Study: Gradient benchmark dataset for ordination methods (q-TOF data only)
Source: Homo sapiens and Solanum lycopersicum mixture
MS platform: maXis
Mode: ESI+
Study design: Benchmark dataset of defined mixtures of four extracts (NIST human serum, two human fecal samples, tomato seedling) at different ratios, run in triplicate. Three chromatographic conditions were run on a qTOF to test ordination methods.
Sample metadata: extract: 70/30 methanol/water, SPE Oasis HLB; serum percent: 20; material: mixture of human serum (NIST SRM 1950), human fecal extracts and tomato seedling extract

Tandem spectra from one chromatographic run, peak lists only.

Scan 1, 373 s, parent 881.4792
    299.259/2
    331.227/4
    427.284/5
    437.195/100
    438.196/26
    439.201/5
    445.296/22
    446.298/10
    448.254/4

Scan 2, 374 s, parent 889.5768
    151.124/2
    183.139/5
    197.132/2
    227.148/3
    295.207/6
    313.215/5
    319.185/2
    331.229/25
    332.227/5
    409.273/6
    410.276/2
    427.288/23
    428.291/6
    437.190/6
    438.195/3
    445.296/100
    446.299/27
    447.307/4
    448.255/4
    457.321/2

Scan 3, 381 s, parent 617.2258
    182.993/8
    198.955/7
    242.953/6
    246.963/7
    264.971/13
    282.978/40
    283.021/9
    300.989/23
    302.991/6
    317.177/36
    319.185/7
    337.262/9
    338.274/7
    353.954/7
    357.018/7
    375.025/7
    393.971/19
    415.965/11
    455.986/9
    475.989/16
    477.994/11
    540.006/31
    557.208/7
    558.019/10
    563.332/7
    581.203/6
    592.349/6
    617.230/100

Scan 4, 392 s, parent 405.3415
    91.056/7
    95.086/7
    105.072/9
    107.085/11
    113.043/5
    119.083/7
    121.099/9
    122.059/10
    131.084/5
    133.103/10
    135.118/5
    147.117/9
    148.074/5
    150.097/8
    183.117/5
    187.143/7
    189.165/5
    241.193/5
    243.205/8
    260.198/5
    300.270/5
    321.210/9
    328.263/14
    339.226/12
    369.327/6
    370.313/100
    371.314/22
    387.328/12

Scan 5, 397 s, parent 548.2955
    84.957/4
    180.103/13
    181.104/3
    185.078/3
    228.968/3
    251.127/4
    255.215/3
    259.183/3
    281.110/3
    300.181/5
    407.185/4
    408.178/4
    449.225/4
    486.373/3
    493.996/4
    530.287/6
    533.451/4
    545.347/4
    548.298/100

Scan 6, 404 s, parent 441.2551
    91.053/3
    94.074/4
    95.084/3
    98.983/57
    107.047/3
    121.103/5
    144.101/4
    149.099/5
    149.128/3
    154.983/3
    155.010/100
    156.012/7
    158.091/3
    165.091/7
    173.018/8
    177.162/3
    185.147/3
    187.146/4
    189.166/6
    201.170/3
    203.183/3
    209.069/3
    215.186/3
    229.044/11
    311.148/3
    357.274/4
    439.278/3
    439.357/3

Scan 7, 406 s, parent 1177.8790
    339.268/6
    357.278/100
    358.282/24
    359.284/3
    375.289/16
    376.292/4
    785.592/10
    786.595/5

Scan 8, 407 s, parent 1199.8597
    415.281/100
    416.284/25
    417.288/3
    433.292/4
    807.574/10
    808.576/5

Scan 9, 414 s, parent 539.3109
    86.096/4
    104.106/47
    146.981/20
    184.070/7
    198.967/3
    216.982/3
    240.101/5
    319.194/3
    337.209/8
    337.273/18
    439.225/2
    455.193/2
    473.197/10
    474.207/3
    483.248/100
    484.256/4
    502.264/3
    502.328/9
    503.330/3
    539.306/2

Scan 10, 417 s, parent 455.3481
    104.104/4
    109.100/14
    119.083/5
    123.118/4
    133.099/5
    137.131/6
    145.100/5
    150.095/4
    155.011/4
    165.090/3
    173.019/5
    173.135/3
    175.147/7
    185.130/4
    189.158/7
    191.182/4
    201.161/6
    203.180/5
    240.101/4
    247.168/6
    257.249/7
    282.275/10
    283.285/5
    313.271/100
    314.275/19
    315.274/6
    359.155/4
    437.340/4

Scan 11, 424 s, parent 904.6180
    155.007/3
    184.073/2
    198.048/3
    216.060/6
    282.277/5
    283.276/2
    313.273/100
    314.276/19
    393.240/12
    394.247/2
    397.310/3
    436.279/31
    437.281/6
    454.240/5
    454.292/82
    455.294/17
    456.299/2

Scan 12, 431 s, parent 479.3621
    105.070/5
    109.102/8
    117.068/7
    142.085/26
    144.080/100
    145.082/7
    149.099/10
    151.072/6
    164.079/9
    165.091/62
    166.099/11
    167.103/6
    189.086/6
    191.108/8
    203.105/16
    203.143/10
    204.111/6
    205.122/22
    214.105/5
    336.287/6
    339.288/39
    340.294/5
    348.247/5
    348.289/43
    349.253/5
    349.291/9
    443.345/7
    444.347/6

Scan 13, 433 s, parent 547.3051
    86.085/3
    104.106/4
    107.086/5
    109.100/3
    119.068/3
    125.001/3
    131.083/3
    133.100/3
    135.114/3
    184.072/100
    185.078/12
    187.149/3
    201.162/4
    203.142/6
    215.178/4
    231.170/3
    236.087/4
    243.174/3
    321.260/3
    339.265/5
    384.216/3
    397.271/3
    492.309/12
    493.314/6
    504.273/3
    530.252/6
    532.301/42
    533.314/4

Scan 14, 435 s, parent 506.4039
    86.095/1
    93.068/2
    98.984/1
    104.076/2
    104.106/66
    105.111/3
    109.100/3
    125.103/2
    132.102/26
    133.101/2
    155.007/2
    157.099/2
    165.089/2
    173.016/2
    184.074/6
    187.146/2
    194.998/1
    337.271/12
    338.276/2
    355.210/1
    503.363/1
    504.296/2
    506.403/100

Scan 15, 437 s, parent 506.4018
    104.106/72
    105.110/3
    132.101/22
    165.092/3
    184.071/2
    337.272/3
    506.403/100

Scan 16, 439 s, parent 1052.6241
    104.107/13
    184.073/32
    185.074/2
    478.327/6
    496.337/100
    497.342/27
    498.342/4

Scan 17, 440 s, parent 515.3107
    86.095/4
    104.106/44
    146.982/20
    163.014/2
    184.073/9
    198.969/3
    216.979/4
    240.096/3
    313.273/30
    334.962/2
    415.217/3
    431.175/2
    437.192/3
    449.201/5
    459.246/100
    460.255/3
    478.322/9
    486.404/3

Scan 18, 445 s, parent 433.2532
    84.077/3
    109.100/4
    112.074/5
    116.035/3
    117.038/4
    121.098/3
    145.060/11
    151.073/5
    158.080/10
    163.065/8
    173.134/4
    184.076/5
    187.150/4
    188.116/4
    205.121/6
    208.057/3
    216.976/3
    273.221/4
    280.266/4
    281.266/3
    314.204/4
    331.227/15
    332.226/10
    355.227/4
    373.238/16
    375.255/3
    395.277/3
    433.253/100

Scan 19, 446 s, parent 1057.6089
    173.078/4
    182.004/4
    184.067/13
    193.116/4
    339.291/4
    424.291/5
    459.258/4
    496.333/5
    502.292/10
    503.293/6
    539.298/5
    541.323/5
    596.262/4
    601.266/6
    1055.604/5
    1057.623/100

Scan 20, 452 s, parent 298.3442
    145.099/1
    156.176/2
    157.177/1
    158.188/13
    159.194/3
    160.204/1
    184.069/1
    184.204/2
    186.220/21
    187.227/2
    282.278/1
    282.317/1
    298.345/100

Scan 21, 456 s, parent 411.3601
    99.980/5
    105.066/4
    107.082/6
    122.071/4
    123.116/6
    137.133/4
    139.051/5
    145.099/6
    147.105/5
    149.095/100
    150.096/8
    159.113/8
    160.087/5
    174.099/16
    175.026/6
    175.110/53
    189.126/87
    190.128/17
    191.134/5
    201.132/5
    203.134/10
    217.161/7
    223.089/5
    311.194/6
    341.196/7
    345.940/4
    347.178/4
    411.355/9

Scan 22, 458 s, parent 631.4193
    317.177/42
    318.180/10
    319.175/3
    319.224/2
    335.186/100
    336.192/23
    353.198/33
    354.201/4
    358.204/3

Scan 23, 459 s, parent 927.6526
    317.177/29
    318.183/5
    332.138/2
    335.187/100
    336.191/18
    337.190/5
    353.199/54
    354.199/12
    355.199/2
    358.206/2
    371.206/8
    595.400/23
    596.402/9
    613.407/11
    614.416/4
    631.418/9
    632.426/3

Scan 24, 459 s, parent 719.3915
    99.045/5
    104.109/4
    121.098/3
    133.106/2
    184.070/8
    186.051/3
    197.129/3
    229.270/2
    251.114/5
    251.131/5
    291.189/2
    308.065/2
    317.183/3
    325.255/3
    333.152/2
    346.143/2
    361.137/2
    361.200/2
    421.192/2
    421.289/3
    469.202/11
    485.257/4
    491.204/3
    491.261/25
    492.254/5
    719.394/100

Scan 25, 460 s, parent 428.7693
    95.079/5
    104.106/22
    107.084/5
    112.989/8
    121.098/7
    149.094/99
    150.099/16
    173.097/6
    174.101/9
    175.111/22
    176.106/5
    177.088/10
    184.073/61
    189.126/100
    190.132/14
    191.105/7
    198.965/6
    203.147/21
    210.970/5
    217.162/6
    228.979/13
    240.097/8
    296.061/10
    314.062/6
    315.237/6
    339.217/18
    340.206/4
    411.282/6

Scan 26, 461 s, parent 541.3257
    104.106/41
    146.981/14
    161.111/2
    165.088/4
    184.072/9
    216.977/3
    240.097/4
    334.958/2
    339.222/4
    339.288/21
    441.232/3
    444.370/2
    445.189/3
    475.211/4
    485.261/100
    486.260/5
    504.343/9
    505.351/2
    539.315/5
    539.388/2

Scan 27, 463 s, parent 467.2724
    95.083/5
    98.982/11
    117.092/3
    121.101/4
    149.095/100
    150.097/12
    155.010/31
    175.109/20
    176.118/5
    184.072/11
    189.126/86
    190.129/8
    203.140/9
    204.143/6
    229.050/3
    251.118/3
    251.999/3
    296.294/6
    297.292/4
    313.272/22
    314.281/5
    327.287/51
    328.295/9
    339.210/4
    344.153/3
    353.200/3
    411.364/5
    412.356/4

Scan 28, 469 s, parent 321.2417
    93.046/5
    95.083/6
    105.071/8
    107.088/9
    133.099/8
    151.110/100
    152.112/10
    161.129/8
    164.123/9
    165.129/7
    179.141/45
    180.145/8
    181.094/8
    226.885/6

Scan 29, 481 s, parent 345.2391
    160.097/6
    163.071/4
    173.105/10
    176.044/3
    209.048/3
    229.120/4
    309.171/4
    343.307/100
    345.236/8

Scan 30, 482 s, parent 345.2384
    118.061/2
    160.095/11
    173.107/5
    174.107/3
    187.070/3
    206.149/2
    297.189/2
    343.308/100

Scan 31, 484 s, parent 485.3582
    107.083/8
    120.091/6
    124.999/7
    155.014/10
    159.152/6
    161.131/7
    173.127/13
    175.152/11
    177.165/43
    184.075/10
    187.150/23
    188.151/6
    205.114/6
    209.079/8
    233.146/6
    248.169/6
    331.231/6
    351.184/7
    406.235/6
    407.234/6
    423.293/6
    424.242/10
    425.248/7
    448.270/6
    485.358/100

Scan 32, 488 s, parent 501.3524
    97.067/2
    106.065/2
    107.084/2
    117.042/2
    118.075/2
    123.115/2
    129.004/2
    149.100/2
    157.103/2
    185.132/2
    499.374/13
    501.349/100

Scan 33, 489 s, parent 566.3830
    151.073/2
    165.089/100
    166.091/12
    177.090/4
    179.104/2
    191.104/3
    205.121/6
    371.289/2
    426.343/3
    427.353/13
    428.358/4

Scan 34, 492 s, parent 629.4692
    110.104/3
    151.068/2
    209.085/3
    271.212/2
    295.117/2
    295.268/3
    305.072/3
    312.075/2
    314.276/2
    317.206/100
    318.210/19
    319.204/4
    335.250/11
    351.174/3
    351.207/2
    357.238/3

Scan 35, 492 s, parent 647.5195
    136.921/4
    163.107/4
    165.992/4
    203.047/4
    210.992/3
    253.069/3
    293.180/4
    317.204/4
    318.208/6
    321.232/4
    333.168/5
    335.182/4
    335.253/100
    336.259/35
    337.130/3
    337.164/4
    337.215/4
    347.260/5
    349.150/5
    349.229/6
    351.103/4
    351.177/12
    353.258/6
    369.191/9
    465.359/4
    521.273/6
    539.257/3
    540.270/5

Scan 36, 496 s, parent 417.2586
    95.086/7
    105.071/8
    107.083/10
    109.061/7
    133.102/8
    136.040/6
    137.059/74
    138.062/8
    147.077/6
    147.112/10
    151.075/8
    175.070/12
    175.148/7
    177.090/43
    189.085/8
    191.105/25
    273.222/8
    275.151/7
    315.223/7
    337.187/7
    356.328/7
    357.239/28
    358.243/7
    359.247/7
    397.302/8
    401.339/7
    415.236/8
    417.257/100

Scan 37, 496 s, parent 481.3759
    95.086/3
    109.101/2
    135.115/2
    144.079/100
    145.082/10
    149.095/5
    150.100/2
    151.079/2
    155.008/3
    156.079/4
    165.088/33
    166.094/5
    174.090/8
    178.092/2
    185.134/3
    186.089/3
    203.115/17
    204.117/3
    205.118/7
    217.123/2
    231.137/5
    239.130/3
    257.140/5
    275.149/9
    276.152/2
    350.302/6
    351.309/4
    481.379/3

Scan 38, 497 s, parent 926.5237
    143.111/12
    171.109/15
    183.143/10
    211.142/16
    242.152/11
    260.158/21
    274.086/31
    313.215/9
    343.141/32
    359.228/13
    371.135/100
    372.134/24
    395.253/9
    412.246/10
    456.224/35
    457.229/13
    484.220/91
    485.223/30
    495.291/8
    513.296/9
    597.296/51
    598.312/22
    600.298/9
    653.393/9
    668.340/22
    739.375/20
    740.373/10
    810.412/14

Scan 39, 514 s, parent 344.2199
    86.095/3
    91.056/3
    112.075/9
    131.043/3
    135.042/100
    136.046/13
    145.068/2
    149.055/3
    161.059/2
    164.072/2
    173.055/2
    195.066/3
    222.181/6
    252.264/2

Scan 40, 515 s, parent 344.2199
    95.084/2
    98.096/4
    112.074/6
    135.042/100
    136.046/10
    145.065/3
    149.058/3
    161.061/3
    168.137/3
    222.182/6
    223.185/3
    344.220/13

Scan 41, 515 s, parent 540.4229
    102.091/5
    123.115/20
    198.971/4
    283.184/3
    283.261/47
    284.263/9
    300.287/2
    340.316/100
    341.321/21
    342.322/5
    366.331/3
    540.423/17

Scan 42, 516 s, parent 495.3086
    98.984/32
    124.999/3
    155.008/100
    156.009/4
    165.096/6
    173.018/7
    177.118/3
    184.070/11
    196.042/2
    203.115/2
    203.178/3
    211.042/2
    213.015/2
    229.053/4
    289.163/4
    301.211/2
    308.946/2
    355.172/2
    493.272/3
    493.311/2

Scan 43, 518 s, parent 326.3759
    121.061/2
    184.203/4
    186.220/33
    187.222/3
    283.189/1
    326.374/100

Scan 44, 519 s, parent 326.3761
    133.100/1
    184.203/6
    185.213/1
    186.183/1
    186.219/35
    187.222/6
    242.101/1
    309.184/1
    326.374/100

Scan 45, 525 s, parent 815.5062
    97.067/1
    102.090/1
    104.108/1
    150.975/1
    184.070/3
    193.054/1
    251.030/1
    292.225/1
    319.223/1
    353.197/2
    417.257/1
    437.205/1
    453.232/1
    477.231/1
    477.287/1
    490.320/2
    491.343/1
    517.192/1
    517.281/1
    524.349/1
    815.504/100

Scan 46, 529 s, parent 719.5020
    291.224/2
    331.220/5
    351.208/3
    351.246/36
    352.250/8
    353.263/2
    391.240/100
    392.245/21
    393.247/3

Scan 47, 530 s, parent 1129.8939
    149.130/3
    163.146/3
    169.120/2
    177.161/3
    191.176/2
    195.135/4
    209.150/3
    223.167/3
    245.223/2
    249.182/3
    263.198/3
    323.269/5
    341.279/15
    342.283/4
    359.289/100
    360.293/26
    361.296/3

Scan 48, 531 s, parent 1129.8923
    149.130/3
    163.146/3
    169.121/2
    177.161/3
    195.135/4
    209.151/3
    223.166/3
    237.182/2
    245.223/3
    249.182/3
    263.197/3
    323.269/5
    341.280/14
    342.283/3
    359.290/100
    360.293/24
    361.296/3

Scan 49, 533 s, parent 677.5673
    121.099/7
    125.095/6
    135.115/13
    139.110/14
    143.105/5
    149.130/16
    153.125/13
    157.121/6
    163.146/14
    167.141/13
    171.136/7
    177.162/13
    181.156/14
    185.152/9
    191.178/9
    195.172/13
    199.166/12
    209.188/11
    213.182/10
    227.198/9
    247.239/64
    248.242/13
    265.249/100
    266.253/19
    283.259/79
    284.263/15
    351.246/58
    352.250/9

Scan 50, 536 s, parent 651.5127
    323.251/11
    324.254/2
    336.172/4
    337.267/4
    351.246/100
    352.249/19
    353.253/2

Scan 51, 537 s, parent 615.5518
    81.068/10
    93.067/10
    95.084/55
    97.099/15
    107.084/21
    109.099/59
    111.114/8
    121.099/54
    123.115/28
    135.114/70
    137.130/18
    149.130/43
    151.145/11
    163.146/21
    165.162/10
    177.161/12
    179.176/12
    191.175/11
    195.174/9
    205.193/9
    247.239/34
    261.254/100
    262.259/20
    265.249/35
    279.264/33
    280.269/8
    283.261/19
    297.274/46
